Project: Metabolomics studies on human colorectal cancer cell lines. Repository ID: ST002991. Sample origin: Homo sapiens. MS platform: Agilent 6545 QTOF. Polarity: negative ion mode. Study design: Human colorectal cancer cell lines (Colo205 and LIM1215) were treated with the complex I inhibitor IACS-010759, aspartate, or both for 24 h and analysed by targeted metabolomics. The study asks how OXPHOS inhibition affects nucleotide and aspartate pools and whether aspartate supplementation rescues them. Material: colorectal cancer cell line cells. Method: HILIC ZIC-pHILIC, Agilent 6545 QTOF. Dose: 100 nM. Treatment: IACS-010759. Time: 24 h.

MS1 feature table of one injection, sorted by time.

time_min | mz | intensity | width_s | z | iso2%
28.81 | 302.948 | 2.7e3 | 14 | - | -
28.82 | 242.961 | 9.7e3 | 24 | - | -
28.82 | 411.112 | 5.2e3 | 4 | - | -
28.82 | 242.979 | 4.9e3 | 26 | - | -
28.82 | 248.079 | 3.3e3 | 5 | - | -
28.84 | 241.964 | 4.9e3 | 24 | - | -
28.84 | 189.033 | 3.6e3 | 14 | - | -
28.84 | 241.983 | 2.6e3 | 24 | - | -
28.90 | 344.998 | 3.2e3 | 11 | - | -
28.92 | 355.074 | 2.3e3 | 6 | - | -
28.93 | 426.076 | 3.6e3 | 7 | - | -
28.93 | 499.172 | 3.3e3 | 7 | - | -
28.93 | 588.877 | 2.6e3 | 8 | - | -
28.93 | 486.134 | 2.3e3 | 36 | - | -
28.93 | 451.099 | 2.2e3 | 7 | - | -
28.95 | 90.021 | 4.7e3 | 116 | - | -
28.95 | 510.875 | 4.1e3 | 43 | - | -
28.95 | 544.989 | 3.9e3 | 5 | - | -
28.95 | 342.024 | 3.2e3 | 10 | - | -
28.95 | 471.117 | 2.8e3 | 24 | - | -
28.96 | 166.054 | 4.9e3 | 221 | - | -
28.96 | 343.057 | 3.4e3 | 47 | - | -
28.97 | 265.167 | 2.4e3 | 3 | - | -
28.99 | 162.956 | 3.9e3 | 12 | - | -
28.99 | 184.937 | 3.6e3 | 11 | - | -
28.99 | 109.942 | 3.5e3 | 7 | - | -
28.99 | 398.064 | 3.0e3 | 72 | - | -
29.00 | 137.954 | 5.0e3 | 21 | - | -
29.00 | 79.958 | 4.5e3 | 56 | - | -
29.00 | 541.473 | 3.3e3 | 16 | - | -
29.00 | 331.001 | 3.3e3 | 17 | - | -
29.00 | 79.969 | 2.7e3 | 22 | - | -
29.00 | 606.860 | 2.4e3 | 26 | - | -
29.00 | 543.583 | 2.1e3 | 21 | 2 | -
29.01 | 111.000 | 5.3e3 | 99 | - | -
29.01 | 484.902 | 4.6e3 | 7 | - | -
29.01 | 335.043 | 4.1e3 | 20 | - | -
29.01 | 347.124 | 3.2e3 | 9 | - | -
29.01 | 111.013 | 3.1e3 | 103 | - | -
29.02 | 276.044 | 4.8e3 | 16 | - | -
29.02 | 251.049 | 4.6e3 | 51 | - | -
29.02 | 394.997 | 4.5e3 | 10 | - | -
29.02 | 253.527 | 3.7e3 | 8 | - | -
29.02 | 189.048 | 2.5e3 | 13 | - | -
29.02 | 294.981 | 2.5e3 | 11 | - | -
29.02 | 155.947 | 2.3e3 | 5 | - | -
29.03 | 485.132 | 7.8e3 | 17 | - | -
29.03 | 528.041 | 6.4e3 | 22 | 1 | -
29.03 | 397.083 | 5.9e3 | 14 | - | -
29.03 | 297.172 | 4.6e3 | 44 | - | -
29.03 | 257.928 | 4.4e3 | 9 | - | -
29.03 | 265.151 | 4.3e3 | 10 | - | -
29.03 | 441.894 | 3.5e3 | 11 | - | -
29.03 | 312.192 | 2.8e3 | 9 | - | -
29.03 | 312.901 | 2.4e3 | 5 | - | -
29.04 | 339.220 | 7.9e3 | 55 | 1 | -
29.04 | 604.014 | 7.2e3 | 39 | 1 | -
29.04 | 513.164 | 4.7e3 | 24 | 1 | -
29.04 | 380.927 | 3.9e3 | 17 | - | -
29.04 | 254.001 | 3.3e3 | 4 | - | -
29.04 | 132.938 | 2.2e3 | 9 | - | -
29.05 | 499.148 | 8.4e3 | 22 | 1 | 18
29.05 | 513.189 | 2.7e3 | 11 | - | -
29.08 | 189.031 | 4.2e3 | 13 | - | -
29.08 | 326.207 | 2.8e3 | 61 | - | -
29.09 | 670.096 | 6.3e3 | 52 | - | -
29.10 | 426.081 | 3.6e3 | 11 | - | -
29.10 | 265.167 | 2.3e3 | 18 | - | -
29.11 | 653.084 | 2.9e3 | 42 | - | -
29.11 | 604.044 | 2.6e3 | 3 | - | -
29.11 | 854.167 | 2.4e3 | 26 | - | -
29.13 | 165.036 | 5.2e3 | 101 | - | -
29.13 | 240.014 | 2.3e3 | 26 | - | -
29.14 | 494.992 | 3.9e3 | 9 | - | -
29.14 | 254.001 | 3.1e3 | 10 | - | -
29.14 | 269.012 | 2.4e3 | 23 | - | -
29.15 | 344.062 | 4.7e3 | 34 | - | -
29.17 | 528.066 | 2.6e3 | 8 | - | -
29.18 | 406.924 | 3.7e3 | 6 | - | -
29.18 | 254.021 | 3.4e3 | 11 | - | -
29.19 | 257.925 | 3.0e3 | 7 | - | -
29.19 | 345.044 | 2.9e3 | 15 | - | -
29.19 | 669.108 | 2.2e3 | 41 | - | -
29.21 | 250.977 | 4.2e3 | 30 | - | -
29.21 | 339.924 | 2.3e3 | 17 | - | -
29.23 | 418.098 | 4.4e3 | 19 | - | -
29.24 | 394.997 | 4.4e3 | 11 | - | -
29.24 | 257.929 | 2.8e3 | 4 | - | -
29.27 | 344.999 | 3.0e3 | 15 | - | -
29.27 | 416.111 | 2.2e3 | 10 | - | -
29.29 | 131.007 | 2.4e3 | 16 | - | -
29.29 | 335.060 | 2.2e3 | 5 | - | -
29.29 | 293.197 | 2.1e3 | 19 | - | -
29.30 | 635.069 | 2.2e3 | 5 | - | -
29.32 | 326.050 | 3.2e3 | 60 | - | -
29.32 | 306.076 | 3.1e3 | 11 | - | -
29.34 | 342.046 | 2.2e3 | 14 | - | -
29.35 | 344.062 | 5.2e3 | 41 | - | -
29.35 | 451.100 | 2.3e3 | 23 | - | -
29.36 | 444.995 | 4.0e3 | 7 | - | -
